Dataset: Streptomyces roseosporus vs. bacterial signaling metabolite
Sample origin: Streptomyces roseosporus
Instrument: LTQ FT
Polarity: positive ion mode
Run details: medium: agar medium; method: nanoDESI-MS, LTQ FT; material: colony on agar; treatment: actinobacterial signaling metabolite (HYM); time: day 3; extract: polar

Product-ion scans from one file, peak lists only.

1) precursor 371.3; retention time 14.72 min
{"mz": [175.0, 201.0, 207.1, 209.2, 211.1, 212.9, 223.1, 224.2, 226.1, 239.2, 241.0, 250.1, 257.2, 258.8, 271.1, 279.8, 291.4, 304.2, 310.1, 312.0, 322.3, 324.2, 325.4, 326.4, 327.2, 330.1, 334.3, 342.1, 352.2, 353.2, 354.3], "intensity": [77, 59, 51, 52, 78, 57, 64, 73, 287, 41, 73, 83, 220, 70, 47, 86, 42, 999, 48, 55, 103, 65, 53, 188, 135, 49, 529, 116, 826, 376, 150]}

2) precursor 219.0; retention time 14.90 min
{"mz": [70.9, 117.8, 118.9, 129.2, 150.2, 159.3, 160.3, 162.3, 162.9, 172.9, 174.1, 175.0, 200.1, 200.8], "intensity": [150, 336, 290, 231, 47, 54, 57, 176, 285, 173, 197, 999, 285, 791]}

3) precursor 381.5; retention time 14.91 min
{"mz": [155.9, 195.0, 226.1, 234.1, 235.2, 249.0, 250.1, 251.0, 252.3, 261.1, 265.0, 266.1, 267.2, 268.1, 283.1, 284.0, 285.1, 290.1, 291.0, 335.1, 336.2, 338.2, 362.1, 363.1, 364.1, 365.3], "intensity": [47, 46, 46, 41, 75, 47, 47, 63, 46, 87, 92, 98, 170, 50, 62, 45, 87, 999, 40, 64, 62, 66, 420, 395, 214, 73]}

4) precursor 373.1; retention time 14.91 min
{"mz": [117.9, 118.9, 192.0, 193.1, 211.0, 254.1, 255.1, 256.1, 257.1, 258.1, 282.8, 311.9, 326.9, 328.1, 329.1, 343.2, 343.8, 354.1, 355.1, 356.1], "intensity": [231, 85, 619, 70, 155, 412, 999, 195, 55, 40, 62, 41, 73, 126, 90, 61, 42, 118, 236, 71]}

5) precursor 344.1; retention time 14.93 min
{"mz": [127.1, 199.3, 200.2, 246.0, 247.7, 258.0, 259.3, 260.0, 263.9, 274.3, 278.9, 282.1, 283.0, 292.9, 294.0, 300.1, 304.2, 305.4, 308.0, 309.0, 310.0, 316.0, 323.0, 325.2, 326.0, 326.5, 327.1, 328.1, 341.1], "intensity": [209, 74, 64, 244, 73, 186, 293, 71, 100, 267, 122, 327, 116, 95, 294, 79, 94, 79, 999, 646, 187, 296, 150, 275, 795, 193, 817, 940, 225]}

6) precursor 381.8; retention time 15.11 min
{"mz": [191.0, 207.1, 209.9, 219.0, 229.1, 230.1, 234.1, 235.0, 250.2, 251.2, 253.0, 263.2, 265.1, 266.0, 267.1, 276.0, 283.0, 284.2, 285.2, 291.0, 297.1, 307.7, 309.2, 313.1, 320.4, 321.1, 335.0, 335.9, 337.2, 345.0, 350.9, 362.2, 363.2, 364.0, 365.2, 371.5], "intensity": [126, 85, 124, 98, 78, 142, 77, 212, 90, 83, 111, 95, 95, 194, 245, 156, 302, 80, 192, 85, 128, 80, 95, 106, 126, 229, 79, 198, 173, 91, 129, 641, 999, 689, 199, 101]}

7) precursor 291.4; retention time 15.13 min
{"mz": [161.9, 175.0, 200.0, 200.6, 219.0, 230.9, 244.0, 245.0, 248.0, 258.0, 272.1, 273.0, 274.0, 275.0, 281.0, 281.5], "intensity": [72, 108, 999, 81, 59, 68, 279, 49, 62, 141, 99, 118, 94, 61, 232, 75]}

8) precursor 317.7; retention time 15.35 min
{"mz": [117.9, 136.9, 167.9, 170.0, 187.9, 189.1, 276.2, 284.1, 299.0, 300.1], "intensity": [48, 96, 499, 56, 782, 45, 54, 55, 999, 235]}

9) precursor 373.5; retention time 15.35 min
{"mz": [117.9, 119.0, 191.9, 192.9, 211.0, 226.0, 253.1, 254.1, 255.1, 256.1, 257.0, 257.9, 259.0, 282.1, 283.1, 312.8, 327.0, 328.1, 329.0, 343.2, 344.8, 354.2, 355.1, 356.1], "intensity": [242, 113, 76, 123, 182, 45, 48, 493, 999, 276, 91, 80, 60, 56, 72, 63, 55, 125, 147, 129, 101, 134, 290, 156]}

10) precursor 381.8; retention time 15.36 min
{"mz": [190.9, 210.0, 230.1, 234.1, 235.0, 249.1, 250.0, 251.0, 252.3, 253.1, 261.3, 263.1, 264.1, 266.0, 267.0, 267.9, 270.3, 275.8, 282.0, 283.1, 284.1, 285.0, 289.9, 290.5, 314.1, 320.0, 336.0, 337.1, 338.2, 345.0, 354.2, 362.1, 363.1, 364.2, 365.0, 372.0], "intensity": [99, 141, 81, 142, 129, 63, 130, 133, 77, 86, 97, 74, 71, 165, 281, 70, 74, 70, 69, 201, 121, 262, 110, 128, 84, 73, 180, 86, 122, 88, 66, 336, 999, 593, 300, 74]}

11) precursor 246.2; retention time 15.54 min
{"mz": [99.8, 112.0, 115.9, 117.9, 119.9, 128.9, 140.1, 147.0, 147.8, 154.9, 155.9, 157.0, 157.9, 158.9, 169.9, 173.0, 175.0, 181.0, 185.0, 185.9, 187.0, 199.0, 200.0, 201.0, 202.1, 203.0, 204.0, 215.1, 217.0, 218.0, 219.0, 227.0, 228.0, 229.0, 230.0, 231.1], "intensity": [156, 56, 52, 194, 462, 141, 60, 57, 56, 100, 96, 60, 106, 89, 71, 53, 68, 999, 156, 109, 70, 102, 155, 187, 52, 113, 51, 64, 984, 177, 134, 632, 658, 497, 749, 149]}

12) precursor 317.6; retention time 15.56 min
{"mz": [118.0, 136.9, 167.9, 169.9, 187.9, 189.1, 196.1, 226.9, 257.0, 276.1, 284.2, 298.1, 299.0, 300.0], "intensity": [55, 79, 542, 67, 846, 44, 49, 55, 43, 66, 45, 70, 999, 272]}

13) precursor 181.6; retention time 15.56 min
{"mz": [94.9, 95.9, 112.0, 118.9, 123.0, 124.9, 135.2, 135.9, 137.0, 138.0, 139.9, 152.0, 153.0, 154.0, 160.4, 161.0, 162.9, 164.0, 164.9, 168.0, 169.4, 169.9, 172.1, 172.8], "intensity": [45, 112, 73, 153, 104, 159, 43, 568, 45, 115, 99, 56, 391, 175, 231, 78, 236, 591, 999, 62, 58, 62, 43, 100]}

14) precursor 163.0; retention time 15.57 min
{"mz": [104.7, 107.0, 115.9, 120.1, 121.0, 122.1, 123.1, 129.1, 132.9, 134.1, 135.0, 136.1, 144.9, 146.1, 147.9, 149.1], "intensity": [257, 210, 89, 43, 394, 294, 195, 48, 102, 132, 885, 999, 198, 776, 53, 111]}

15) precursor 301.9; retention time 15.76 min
{"mz": [151.9, 172.0, 258.0, 271.1, 276.1, 281.0, 283.1, 284.1, 286.0, 286.9, 293.6, 294.5], "intensity": [69, 404, 121, 54, 63, 78, 215, 76, 69, 104, 116, 999]}

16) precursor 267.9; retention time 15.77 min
{"mz": [122.0, 136.0, 164.9, 180.9, 203.0, 203.9, 208.9, 223.9, 226.0, 237.1, 249.1, 250.0], "intensity": [47, 52, 893, 183, 999, 118, 349, 472, 52, 45, 297, 198]}

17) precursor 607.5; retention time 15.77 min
{"mz": [330.0, 331.0, 332.0, 348.1, 349.0, 349.9, 355.0, 356.0, 561.1, 562.1, 573.0, 588.1, 589.0, 590.0], "intensity": [180, 150, 78, 100, 88, 40, 45, 60, 64, 56, 56, 999, 619, 189]}

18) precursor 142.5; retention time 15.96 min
{"mz": [73.9, 74.9, 75.9, 95.9, 96.9, 97.9, 100.9, 113.9, 123.9, 125.0, 134.5], "intensity": [268, 42, 48, 328, 999, 67, 243, 57, 126, 68, 239]}

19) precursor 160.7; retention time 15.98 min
{"mz": [59.8, 83.9, 85.8, 89.9, 99.9, 100.9, 113.9, 115.0, 115.9, 118.0, 129.9, 132.0, 133.0, 139.3, 141.9, 142.9, 144.0, 148.4, 151.3, 152.0], "intensity": [208, 999, 50, 105, 82, 397, 180, 126, 133, 75, 486, 66, 164, 41, 196, 316, 233, 44, 86, 43]}

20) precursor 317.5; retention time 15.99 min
{"mz": [117.9, 136.8, 167.8, 170.1, 187.9, 188.9, 195.9, 201.0, 227.0, 228.0, 257.1, 272.0, 276.0, 284.2, 298.2, 299.0, 300.1, 308.1], "intensity": [71, 64, 548, 59, 879, 70, 92, 55, 61, 42, 58, 57, 101, 43, 159, 999, 264, 42]}

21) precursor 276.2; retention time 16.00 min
{"mz": [171.0, 178.3, 197.1, 202.2, 210.0, 231.3, 232.6, 241.1, 242.9, 244.1, 258.1], "intensity": [105, 152, 182, 252, 114, 688, 81, 69, 384, 995, 999]}

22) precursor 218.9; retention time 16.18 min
{"mz": [74.0, 78.8, 90.2, 102.0, 118.0, 119.0, 128.6, 129.2, 129.9, 149.9, 157.8, 171.9, 175.0, 182.1, 200.0, 201.1, 202.0, 209.1, 209.7], "intensity": [76, 57, 44, 139, 197, 679, 41, 42, 44, 53, 44, 59, 999, 47, 657, 314, 68, 77, 146]}

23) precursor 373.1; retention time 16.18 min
{"mz": [117.9, 119.0, 191.9, 193.0, 211.0, 244.1, 253.2, 254.1, 255.2, 256.2, 257.0, 258.1, 282.3, 283.2, 312.0, 313.0, 327.0, 328.1, 328.9, 337.1, 343.3, 344.8, 354.1, 355.2, 356.0], "intensity": [222, 87, 389, 46, 180, 47, 60, 380, 999, 112, 98, 56, 148, 48, 53, 42, 123, 96, 270, 57, 120, 171, 165, 330, 99]}

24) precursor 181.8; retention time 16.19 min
{"mz": [69.9, 95.9, 118.9, 123.0, 124.9, 125.8, 135.9, 137.0, 137.9, 138.9, 140.1, 146.1, 151.9, 153.0, 154.0, 160.4, 161.0, 163.0, 164.0, 164.9, 168.8, 169.3, 172.2], "intensity": [57, 135, 254, 97, 155, 47, 575, 70, 117, 50, 69, 40, 60, 481, 123, 107, 74, 247, 505, 999, 57, 51, 60]}

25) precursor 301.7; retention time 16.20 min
{"mz": [151.9, 169.9, 171.9, 256.1, 258.0, 271.0, 276.0, 280.9, 283.0, 284.0, 286.0, 286.9, 293.6, 294.5], "intensity": [166, 66, 924, 95, 130, 58, 141, 74, 549, 152, 109, 114, 313, 999]}

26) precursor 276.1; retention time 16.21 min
{"mz": [200.2, 202.0, 210.1, 212.1, 216.1, 219.1, 226.6, 231.1, 234.0, 242.0, 243.0, 244.0, 244.7, 258.1, 258.9, 259.8, 260.3], "intensity": [65, 58, 86, 182, 54, 86, 49, 410, 62, 180, 473, 999, 169, 984, 57, 109, 85]}

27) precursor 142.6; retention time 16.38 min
{"mz": [73.9, 75.9, 95.9, 96.9, 97.9, 100.9, 123.9, 124.9, 131.0, 134.4], "intensity": [238, 49, 277, 999, 59, 289, 110, 92, 41, 251]}

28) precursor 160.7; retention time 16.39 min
{"mz": [59.9, 83.9, 89.8, 99.9, 100.9, 113.9, 114.8, 116.0, 117.9, 130.0, 132.9, 141.9, 143.0, 143.9, 148.1, 150.8, 151.6], "intensity": [247, 999, 116, 50, 287, 185, 102, 100, 94, 698, 224, 114, 336, 297, 58, 60, 103]}

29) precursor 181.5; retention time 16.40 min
{"mz": [70.0, 87.0, 96.0, 100.0, 108.9, 111.9, 119.0, 120.9, 123.0, 124.9, 136.0, 137.0, 138.0, 138.9, 140.0, 151.9, 153.0, 154.0, 155.0, 160.4, 161.0, 162.9, 164.0, 164.9, 169.1, 171.8, 172.7], "intensity": [45, 60, 123, 43, 42, 54, 221, 42, 126, 208, 577, 88, 92, 41, 47, 72, 535, 253, 44, 345, 50, 273, 588, 999, 127, 110, 53]}

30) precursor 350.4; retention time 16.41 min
{"mz": [188.1, 208.0, 218.0, 230.0, 231.1, 235.0, 236.1, 237.1, 252.1, 253.0, 254.0, 259.4, 260.0, 270.1, 271.8, 288.3, 289.9, 291.1, 304.1, 305.2, 306.1, 307.1, 314.1, 315.1, 320.2, 322.2, 331.1, 332.1, 333.1, 334.1, 338.4, 341.0], "intensity": [62, 103, 83, 464, 75, 123, 136, 45, 90, 99, 810, 107, 124, 60, 60, 51, 977, 86, 73, 115, 190, 46, 120, 47, 53, 46, 241, 999, 298, 297, 48, 103]}

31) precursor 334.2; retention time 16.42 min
{"mz": [110.3, 138.1, 158.8, 174.9, 188.0, 200.3, 204.5, 218.1, 219.2, 225.2, 237.0, 262.3, 280.5, 285.3, 288.0, 289.0, 291.0, 305.0, 315.3, 316.7, 317.4, 318.3, 324.0], "intensity": [55, 129, 75, 43, 132, 75, 64, 57, 96, 231, 999, 98, 80, 105, 62, 99, 57, 126, 763, 240, 60, 69, 130]}

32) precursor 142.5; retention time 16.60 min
{"mz": [73.9, 75.0, 95.9, 96.9, 97.9, 100.9, 123.9, 124.9, 134.5], "intensity": [196, 43, 259, 999, 45, 287, 129, 53, 170]}

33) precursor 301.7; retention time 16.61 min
{"mz": [151.9, 170.0, 171.9, 256.2, 258.0, 271.1, 276.0, 278.8, 281.0, 283.1, 284.1, 285.1, 286.0, 287.0, 293.6, 294.5], "intensity": [170, 54, 899, 123, 108, 58, 142, 45, 104, 592, 157, 41, 126, 102, 214, 999]}

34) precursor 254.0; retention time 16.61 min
{"mz": [194.1, 195.0, 212.0, 220.1, 237.1], "intensity": [944, 999, 62, 61, 880]}

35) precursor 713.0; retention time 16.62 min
{"mz": [393.2, 509.0, 528.3, 539.5, 544.1, 549.3, 565.1, 566.0, 582.2, 583.3, 584.3, 592.1, 593.0, 597.1, 597.9, 611.0, 622.2, 624.5, 638.2, 640.2, 649.2, 652.1, 653.1, 654.1, 667.2, 668.2, 669.2, 670.3, 693.3, 694.2, 695.2, 696.2, 697.2], "intensity": [42, 57, 52, 43, 71, 53, 50, 61, 129, 124, 42, 56, 47, 90, 71, 51, 81, 46, 118, 70, 51, 87, 66, 67, 999, 356, 214, 67, 602, 658, 447, 269, 50]}

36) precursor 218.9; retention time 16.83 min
{"mz": [74.1, 88.0, 105.1, 119.0, 147.0, 171.9, 175.0, 175.7, 176.2, 188.2, 200.0, 201.1], "intensity": [82, 180, 134, 999, 47, 159, 506, 149, 130, 50, 808, 605]}

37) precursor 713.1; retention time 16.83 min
{"mz": [509.0, 528.1, 532.2, 544.1, 546.1, 566.2, 582.1, 583.2, 596.3, 597.2, 638.4, 639.3, 640.2, 652.2, 653.2, 654.1, 667.3, 668.3, 669.3, 670.4, 676.0, 677.1, 682.5, 693.3, 694.2, 695.1, 696.0, 696.9], "intensity": [63, 61, 54, 56, 77, 55, 68, 49, 60, 68, 111, 57, 64, 47, 40, 42, 999, 364, 108, 48, 61, 51, 81, 428, 548, 313, 182, 60]}

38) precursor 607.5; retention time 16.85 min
{"mz": [330.0, 331.0, 332.0, 348.0, 349.0, 349.9, 355.0, 356.0, 558.1, 561.1, 562.1, 573.1, 588.1, 589.0, 590.0], "intensity": [182, 179, 82, 112, 97, 41, 58, 46, 45, 82, 45, 64, 999, 592, 207]}

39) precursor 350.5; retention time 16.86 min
{"mz": [170.0, 203.1, 208.1, 230.0, 235.0, 236.0, 253.0, 254.1, 259.9, 271.8, 290.0, 303.9, 306.1, 307.0, 314.1, 315.1, 331.2, 332.1, 333.1, 334.1], "intensity": [113, 52, 56, 183, 76, 51, 62, 372, 122, 59, 999, 64, 56, 44, 98, 125, 160, 587, 294, 62]}

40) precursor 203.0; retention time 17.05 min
{"mz": [73.8, 82.9, 84.0, 85.8, 88.0, 97.9, 106.2, 112.8, 116.1, 117.9, 130.0, 132.0, 142.9, 144.0, 158.0, 161.0, 171.8, 173.0, 174.1, 175.2, 184.0, 185.0, 186.0, 191.9], "intensity": [639, 53, 92, 115, 66, 127, 53, 200, 52, 48, 61, 44, 999, 72, 139, 165, 52, 136, 59, 96, 113, 971, 263, 106]}
